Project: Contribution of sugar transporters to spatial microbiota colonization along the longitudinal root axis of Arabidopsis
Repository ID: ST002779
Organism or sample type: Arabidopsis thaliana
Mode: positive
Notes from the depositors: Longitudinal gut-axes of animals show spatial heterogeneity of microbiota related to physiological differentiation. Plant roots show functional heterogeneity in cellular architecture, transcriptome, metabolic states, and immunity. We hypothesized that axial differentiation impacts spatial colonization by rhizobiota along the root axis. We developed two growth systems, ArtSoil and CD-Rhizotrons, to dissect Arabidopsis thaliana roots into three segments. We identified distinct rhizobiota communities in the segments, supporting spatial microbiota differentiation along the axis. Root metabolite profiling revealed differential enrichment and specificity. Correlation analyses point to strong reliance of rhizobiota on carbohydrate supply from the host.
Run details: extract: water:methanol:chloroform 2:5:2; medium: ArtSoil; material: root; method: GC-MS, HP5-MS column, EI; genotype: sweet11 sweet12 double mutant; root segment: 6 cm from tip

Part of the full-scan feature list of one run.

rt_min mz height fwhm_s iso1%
22.88 325.0 4.7e3 2 -
22.88 403.0 3.0e3 2 34
22.88 206.0 2.7e3 3 -
22.88 280.1 2.2e3 3 -
22.89 475.0 2.5e3 2 40
23.04 487.1 4.8e3 4 -
23.14 482.4 2.3e3 2 35
23.20 297.1 1.2e4 2 29
23.21 232.1 7.9e3 2 28
23.21 231.0 2.5e3 3 -
23.32 108.0 2.1e3 3 -
23.32 315.1 2.1e3 4 -
23.32 161.1 5.4e3 2 -
23.32 189.0 3.1e3 4 -
23.32 368.3 2.9e3 2 -
23.32 382.4 1.8e4 2 33
23.32 121.1 7.5e3 2 -
23.32 145.1 7.2e3 2 -
23.32 95.1 7.2e3 3 -
23.32 105.0 6.0e3 3 -
23.32 81.0 6.0e3 3 -
23.32 107.1 5.6e3 2 -
23.32 109.1 5.5e3 3 -
23.32 130.0 5.0e3 3 -
23.32 143.0 4.1e3 3 -
23.32 203.1 3.7e3 3 -
23.32 120.0 3.2e3 3 -
23.32 457.4 2.7e3 2 -
23.32 137.0 2.6e3 3 -
23.32 215.1 2.2e3 3 -
23.32 162.0 2.0e3 2 -
23.33 343.3 1.9e4 2 32
23.33 472.4 7.4e3 2 45
23.33 119.0 6.4e3 3 -
23.33 159.1 6.2e3 2 -
23.33 342.3 5.6e3 2 -
23.33 160.1 4.4e3 2 -
23.33 213.1 4.2e3 2 -
23.33 93.0 4.1e3 2 -
23.33 123.1 3.3e3 3 -
23.33 125.1 2.9e3 4 -
23.33 175.1 2.9e3 2 -
23.33 233.1 2.5e3 3 -
23.33 155.0 2.5e3 3 -
23.33 136.0 2.1e3 3 -
23.33 247.1 2.1e3 2 28
23.33 367.3 8.6e3 2 -
23.33 255.1 6.2e3 3 -
23.33 261.2 4.6e3 2 25
23.33 163.1 4.5e3 3 -
23.33 173.1 3.2e3 2 -
23.33 157.0 2.7e3 3 -
23.34 257.1 5.0e3 2 -
23.34 232.1 4.5e3 3 -
23.34 258.1 3.6e3 2 -
23.34 259.1 2.4e3 3 -
23.34 243.0 2.2e3 4 -
23.34 361.1 2.8e3 4 -
23.51 91.0 6.6e3 3 -
23.51 196.0 2.0e3 3 -
23.51 122.1 2.0e3 3 -
23.52 133.0 1.9e4 3 -
23.52 69.0 1.7e4 3 -
23.52 81.1 1.4e4 2 -
23.52 97.1 9.6e3 3 -
23.52 355.3 9.5e3 2 27
23.52 95.1 9.4e3 2 -
23.52 105.1 9.1e3 2 -
23.52 107.1 8.6e3 2 -
23.52 213.1 8.0e3 2 -
23.52 93.1 6.9e3 2 -
23.52 143.1 6.2e3 2 -
23.52 215.1 6.0e3 2 -
23.52 71.1 5.8e3 3 -
23.52 123.1 4.9e3 2 -
23.52 271.2 4.4e3 2 27
23.52 120.0 4.3e3 2 -
23.52 146.1 4.0e3 1 -
23.52 160.1 3.9e3 2 -
23.52 239.1 3.6e3 3 -
23.52 155.0 3.6e3 3 -
23.52 372.2 3.5e3 2 38
23.52 185.1 3.4e3 2 -
23.52 137.1 3.3e3 2 -
23.52 132.0 3.2e3 3 -
23.52 169.1 3.1e3 3 -
23.52 187.1 2.9e3 2 -
23.52 82.1 2.9e3 3 -
23.52 227.1 2.9e3 2 -
23.52 241.1 2.9e3 2 -
23.52 106.0 2.4e3 3 -
23.52 110.0 2.3e3 3 -
23.52 94.0 2.2e3 3 -
23.52 240.1 2.2e3 2 -
23.52 159.1 1.2e4 2 -
23.52 145.1 1.2e4 2 -
23.52 119.1 1.1e4 2 -
23.52 351.3 8.1e3 2 -
23.52 139.1 7.6e3 2 18
23.52 109.1 7.4e3 2 -
23.52 161.1 7.4e3 2 -
23.52 121.1 7.1e3 2 -
23.52 130.0 5.9e3 3 -
23.52 67.1 5.7e3 3 -
23.52 173.1 5.3e3 2 -
23.52 254.1 5.2e3 3 -
23.52 354.3 4.9e3 2 -
23.52 199.1 4.4e3 2 -
23.52 211.1 3.9e3 2 -
23.52 171.1 3.9e3 2 -
23.52 352.3 3.5e3 2 -
23.52 158.1 3.5e3 2 -
23.52 344.2 3.4e3 2 -
23.52 175.1 3.2e3 3 -
23.52 243.1 3.2e3 3 -
23.52 469.4 3.2e3 2 46
23.52 201.1 2.9e3 2 -
23.52 229.1 2.6e3 2 -
23.52 144.0 2.5e3 2 -
23.52 151.1 2.3e3 4 -
23.52 214.1 2.3e3 2 -
23.52 353.3 2.2e3 2 -
23.52 484.4 1.9e4 2 43
23.52 379.3 7.6e3 2 37
23.52 343.1 5.2e3 3 -
23.52 157.0 5.2e3 2 -
23.52 189.1 3.7e3 3 -
23.52 197.0 3.2e3 3 -
23.52 228.1 2.8e3 2 -
23.52 108.1 2.6e3 2 -
23.53 183.1 2.0e3 3 -
23.67 245.0 2.1e3 3 -
23.67 271.1 5.3e3 2 -
23.67 363.1 2.4e3 3 -
23.68 361.2 1.4e4 2 -
23.68 232.1 7.7e3 2 -
23.68 169.0 6.3e3 2 22
23.68 219.1 4.7e3 4 -
23.68 319.1 2.3e3 3 -
23.68 233.0 2.3e3 3 -
23.68 450.2 1.5e4 2 44
23.68 321.1 1.2e4 2 31
23.68 129.0 8.4e3 3 -
23.68 362.2 5.6e3 2 -
23.68 243.1 5.4e3 2 -
23.68 205.0 4.1e3 4 -
23.68 305.1 3.4e3 2 -
23.68 262.1 2.4e3 2 -
23.68 320.1 3.1e3 2 -
23.68 231.1 2.1e3 4 -
23.70 504.1 5.9e3 3 -
23.70 297.1 3.9e3 3 28
23.70 432.1 3.4e3 3 34
23.70 145.0 2.8e3 4 -
23.70 416.0 2.6e3 3 -
23.70 267.0 7.8e3 3 -
23.70 296.1 6.1e3 3 -
23.70 370.1 3.9e3 3 -
23.70 325.0 3.0e3 3 -
23.70 267.9 2.6e3 4 -
23.70 371.1 2.4e3 3 -
23.70 417.0 2.3e3 2 -
23.70 399.0 2.2e3 3 39
23.70 401.9 2.1e3 3 -
23.71 295.1 1.7e4 3 -
23.71 341.0 1.4e4 3 34
23.71 369.1 9.3e3 3 -
23.71 343.0 4.8e3 3 -
23.71 339.0 2.4e3 3 35
23.71 503.1 1.3e4 2 -
23.71 431.1 1.0e4 3 -
23.71 415.0 5.7e3 3 -
23.71 265.0 4.0e3 4 -
23.71 279.0 2.9e3 3 -
23.71 206.0 2.2e3 7 -
23.71 223.0 7.2e3 3 20
23.71 505.1 5.0e3 2 40
23.71 401.0 4.8e3 3 -
23.71 403.0 2.2e3 3 38
23.92 97.1 1.8e4 2 15
23.92 137.1 1.1e4 2 -
23.92 201.1 1.1e4 2 -
23.92 122.1 9.3e3 2 -
23.92 94.1 6.8e3 2 -
23.92 227.1 6.6e3 2 -
23.92 92.0 5.2e3 2 -
23.92 156.0 5.1e3 3 -
23.92 101.0 4.5e3 3 -
23.92 178.1 3.8e3 2 -
23.92 301.2 3.5e3 2 -
23.92 80.1 3.2e3 3 -
23.92 239.1 3.1e3 3 -
23.92 167.1 2.8e3 2 -
23.92 61.0 2.6e3 3 -
23.92 230.1 2.5e3 2 -
23.92 138.1 2.5e3 2 -
23.92 68.0 2.3e3 3 -
23.92 299.1 2.3e3 3 -
23.92 203.2 1.8e4 2 -
23.92 175.1 1.6e4 2 22
